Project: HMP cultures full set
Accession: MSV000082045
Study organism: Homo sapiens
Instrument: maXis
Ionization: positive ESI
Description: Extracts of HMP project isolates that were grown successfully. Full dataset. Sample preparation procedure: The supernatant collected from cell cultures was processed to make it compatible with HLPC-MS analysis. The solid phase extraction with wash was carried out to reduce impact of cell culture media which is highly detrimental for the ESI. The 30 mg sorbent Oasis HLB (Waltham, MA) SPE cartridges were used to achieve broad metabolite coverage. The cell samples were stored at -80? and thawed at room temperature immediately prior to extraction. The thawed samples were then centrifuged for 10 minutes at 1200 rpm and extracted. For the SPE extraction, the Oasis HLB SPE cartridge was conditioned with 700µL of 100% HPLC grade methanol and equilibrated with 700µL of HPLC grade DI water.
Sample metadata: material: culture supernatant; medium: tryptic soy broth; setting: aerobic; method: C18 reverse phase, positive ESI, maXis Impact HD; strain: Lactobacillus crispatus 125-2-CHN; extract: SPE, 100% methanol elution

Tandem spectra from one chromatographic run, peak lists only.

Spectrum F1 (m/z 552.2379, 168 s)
mz, Relative
86.0677, 206
126.0163, 41
183.1002, 265
211.0898, 284
212.0873, 42
229.0952, 1000
230.0990, 118
324.1472, 267
325.1476, 43
326.1235, 62
342.1518, 119
439.1815, 95
552.2385, 870

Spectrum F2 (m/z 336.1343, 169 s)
mz, Relative
86.0702, 378
87.0724, 58
98.0316, 98
120.0487, 1000
121.0513, 92
126.0213, 78
132.0674, 291
167.0765, 58
171.1089, 339
183.0877, 148
195.0658, 77
197.0811, 46
199.0958, 106
217.0805, 89
279.1053, 43
294.1135, 113
296.1279, 85

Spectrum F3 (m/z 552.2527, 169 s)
mz, Relative
86.0701, 261
98.0303, 64
120.0495, 43
183.1054, 238
211.0958, 308
229.1011, 1000
230.0599, 60
230.1050, 78
324.1560, 279
326.1349, 205
327.1353, 43
342.1591, 75
343.1653, 43
439.1935, 93
550.6439, 66
552.2519, 788

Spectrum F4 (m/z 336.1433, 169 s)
mz, Relative
86.0723, 732
98.0325, 122
120.0512, 1000
121.0530, 93
126.0226, 56
132.0715, 230
167.0833, 57
171.1118, 372
183.0937, 192
195.0753, 78
199.1030, 54
201.0806, 125
212.0616, 102
212.0945, 71
229.1105, 84
279.1179, 99
296.1385, 182
314.1225, 197

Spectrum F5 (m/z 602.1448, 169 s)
mz, Relative
86.0718, 200
116.0425, 527
120.0518, 757
167.0448, 245
217.0891, 694
218.0876, 105
229.1070, 224
245.0786, 478
263.0828, 156
265.1014, 149
340.0646, 746
341.0690, 141
360.1201, 1000
361.1227, 252
459.1148, 539
460.1197, 143
487.1085, 263
602.1429, 103

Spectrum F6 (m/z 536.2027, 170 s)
mz, Relative
86.0718, 45
116.0428, 45
183.0725, 44
215.0965, 49
229.1082, 312
230.1099, 41
308.0972, 67
326.1418, 1000
327.1454, 136

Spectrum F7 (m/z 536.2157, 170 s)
mz, Relative
86.0738, 42
195.0793, 49
215.1009, 53
229.1141, 298
326.1516, 1000
327.1550, 214

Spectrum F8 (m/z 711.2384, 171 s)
mz, Relative
86.0754, 321
120.0557, 294
171.0810, 232
181.0631, 427
215.1042, 199
217.0425, 230
226.0750, 330
229.1160, 369
295.1251, 263
296.1073, 201
314.0822, 224
331.1047, 644
428.1411, 1000
429.1421, 343
477.1703, 206
599.2170, 208
617.2225, 188
673.2253, 288

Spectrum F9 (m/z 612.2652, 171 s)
mz, Relative
86.0771, 309
171.1185, 406
174.0366, 952
195.0830, 216
197.0963, 281
199.1104, 518
216.1088, 186
217.1065, 224
227.0676, 228
229.1185, 657
245.0813, 631
255.0734, 175
259.1125, 242
287.1086, 1000
342.1308, 244
344.1317, 959
464.2175, 175
583.2476, 237

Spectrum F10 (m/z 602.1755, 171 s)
mz, Relative
86.0767, 443
116.0486, 601
120.0589, 565
126.0305, 358
144.0754, 475
167.0520, 385
183.1124, 251
211.1108, 240
215.1037, 249
217.0950, 527
229.1198, 437
245.0935, 394
263.1049, 240
340.0813, 667
344.1285, 342
360.1399, 1000
459.1362, 391
487.1331, 240

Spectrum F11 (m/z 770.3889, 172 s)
mz, Relative
120.0608, 215
126.0352, 61
171.1251, 156
199.1188, 164
217.1042, 160
229.1270, 54
245.0978, 156
246.1013, 51
263.1063, 50
279.1357, 174
326.1699, 66
360.1473, 125
376.1789, 150
395.2181, 73
473.2196, 1000
474.2229, 301
572.2744, 135
770.3897, 344

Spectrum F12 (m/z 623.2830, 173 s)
mz, Relative
212.0812, 191
229.1321, 1000
230.1351, 81
281.1215, 184
282.1229, 44
309.1154, 113
395.1543, 170
440.2089, 125
606.2589, 253
607.2623, 62
623.2833, 50
